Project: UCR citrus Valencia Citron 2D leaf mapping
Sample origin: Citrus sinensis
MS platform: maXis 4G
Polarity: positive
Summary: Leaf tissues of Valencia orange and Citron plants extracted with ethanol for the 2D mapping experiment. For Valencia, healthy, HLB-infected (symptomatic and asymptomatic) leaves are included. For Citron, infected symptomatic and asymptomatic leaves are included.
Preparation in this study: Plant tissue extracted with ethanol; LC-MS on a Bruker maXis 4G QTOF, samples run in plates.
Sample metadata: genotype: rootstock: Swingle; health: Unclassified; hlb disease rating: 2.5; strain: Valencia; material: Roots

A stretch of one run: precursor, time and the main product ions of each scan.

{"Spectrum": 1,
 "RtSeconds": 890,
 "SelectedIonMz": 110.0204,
 "Mz": [77.9992,86.0064,87.0045,88.0049,95.0133,96.0098,97.0096,98.0151,99.0136,99.9480,105.0152,106.0160,108.0168,110.0202],
 "height": [742,425,9999,222,399,7724,385,494,2245,257,776,191,248,936]}

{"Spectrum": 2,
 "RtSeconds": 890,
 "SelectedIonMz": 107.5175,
 "Mz": [86.0063,86.0710,86.9475,90.9463,95.0101,96.0099,97.9503,98.0171,99.0154,104.0173,105.0147],
 "height": [9999,879,1583,323,4926,3342,499,616,762,1378,733]}

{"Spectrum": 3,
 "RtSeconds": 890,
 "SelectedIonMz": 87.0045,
 "Mz": [86.0072,86.0432,86.9235,87.0030],
 "height": [9999,1194,1119,7499]}

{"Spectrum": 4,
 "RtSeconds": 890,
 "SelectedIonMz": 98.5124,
 "Mz": [78.0013,80.0882,86.0063,86.9752,87.0047,88.0049,90.9479,95.0114,96.0096],
 "height": [536,109,477,153,8944,183,333,530,9999]}

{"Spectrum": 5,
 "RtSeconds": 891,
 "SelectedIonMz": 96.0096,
 "Mz": [76.9995,85.0114,86.0053,87.0045,94.0122,96.0113],
 "height": [5192,8850,9614,9999,6156,9806]}

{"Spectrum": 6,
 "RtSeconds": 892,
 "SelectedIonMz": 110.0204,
 "Mz": [77.9990,86.0069,87.0047,88.0050,90.9488,95.0123,96.0097,97.0100,98.0155,99.0136,99.9483,105.0146,108.0191,110.0212],
 "height": [778,333,9999,258,161,501,7504,176,529,2282,259,926,405,1171]}

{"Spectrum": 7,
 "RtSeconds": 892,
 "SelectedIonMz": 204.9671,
 "Mz": [108.9607,114.9723,128.9489,145.9286,146.9594,160.0178,172.0266,175.0359,181.0338,181.9501,185.0585,186.9630,192.0378,193.0395],
 "height": [1239,1080,2673,973,1221,4619,4282,1044,1504,1168,4140,1097,9999,1398]}

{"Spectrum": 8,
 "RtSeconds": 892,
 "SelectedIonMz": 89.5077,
 "Mz": [77.9984,86.0066,87.0046],
 "height": [615,730,9999]}

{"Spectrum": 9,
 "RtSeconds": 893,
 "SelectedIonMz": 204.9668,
 "Mz": [116.9769,128.9538,131.9717,160.0156,169.0221,172.0274,175.0422,183.0314,185.0639,186.0616,186.9555,192.0384,193.0365,204.9680],
 "height": [557,788,463,2468,660,3513,865,797,1311,608,574,9999,763,617]}

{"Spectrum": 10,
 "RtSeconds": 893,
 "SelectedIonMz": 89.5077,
 "Mz": [78.0004,86.0077,87.0049],
 "height": [575,416,9999]}

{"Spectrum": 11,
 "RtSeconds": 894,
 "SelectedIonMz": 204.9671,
 "Mz": [108.9584,114.9743,128.9527,131.9763,146.9628,160.0185,169.0253,172.0262,175.0381,183.0437,185.0595,187.9613,192.0397,204.9664],
 "height": [930,903,1361,741,944,4609,1186,2210,768,957,3598,795,9999,1254]}

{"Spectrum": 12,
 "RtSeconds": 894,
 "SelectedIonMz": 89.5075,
 "Mz": [77.9990,86.0066,87.0045],
 "height": [342,497,9999]}

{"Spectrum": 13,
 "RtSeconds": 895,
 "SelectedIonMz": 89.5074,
 "Mz": [77.9991,86.0078,87.0046,88.0058],
 "height": [413,244,9999,152]}

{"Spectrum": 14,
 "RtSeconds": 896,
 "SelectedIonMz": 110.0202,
 "Mz": [77.9996,86.0058,87.0045,90.9476,95.0126,96.0097,97.0082,98.0142,99.0139,99.9475,105.0149,107.0186,108.0191,110.0210],
 "height": [1034,357,9999,223,456,7421,165,748,2375,248,673,132,287,571]}

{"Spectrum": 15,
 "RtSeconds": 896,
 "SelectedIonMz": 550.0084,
 "Mz": [115.9604,133.9697,151.9805,228.9126,342.9195,431.9357,518.1979,525.9382,525.9951,526.9911,527.5010,527.9865,538.5049,539.0090],
 "height": [2614,2737,1136,579,826,527,506,506,558,9999,1972,754,1694,826]}

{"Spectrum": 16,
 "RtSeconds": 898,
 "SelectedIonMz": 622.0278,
 "Mz": [245.9345,246.9223,247.9338,254.9247,266.9386,267.9461,272.9370,274.9343,287.9505,290.9268,291.9411,331.9508,393.9659,622.0281],
 "height": [1153,789,1183,743,652,880,622,1108,683,1380,713,971,1274,9999]}

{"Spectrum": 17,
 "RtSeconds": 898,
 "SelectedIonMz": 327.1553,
 "Mz": [153.0691,157.0676,171.0819,180.8860,199.0403,213.0546,214.0594,241.0498,254.0651,255.0686,259.0956,264.8731,271.0955,282.8844],
 "height": [2576,1877,2706,3710,3449,4061,1877,3143,2313,3887,2270,4717,3099,9999]}

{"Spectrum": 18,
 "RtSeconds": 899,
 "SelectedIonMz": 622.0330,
 "Mz": [165.9753,167.0147,243.9415,245.9367,270.9220,292.9270,351.9517,393.9600,455.9874,460.0116,475.9942,477.9725,533.0053,622.0277],
 "height": [563,678,1313,693,620,462,476,678,649,447,793,519,476,9999]}

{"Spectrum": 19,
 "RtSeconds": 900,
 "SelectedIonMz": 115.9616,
 "Mz": [74.9408,85.0077,88.9522,90.9480,92.9453,96.0125,100.9446,102.9487,103.0143,108.9575,113.9318,113.9635],
 "height": [566,463,257,9999,1389,669,2607,480,549,2126,652,2676]}

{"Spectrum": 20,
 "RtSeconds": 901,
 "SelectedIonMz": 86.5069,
 "Mz": [87.0041],
 "height": [9999]}
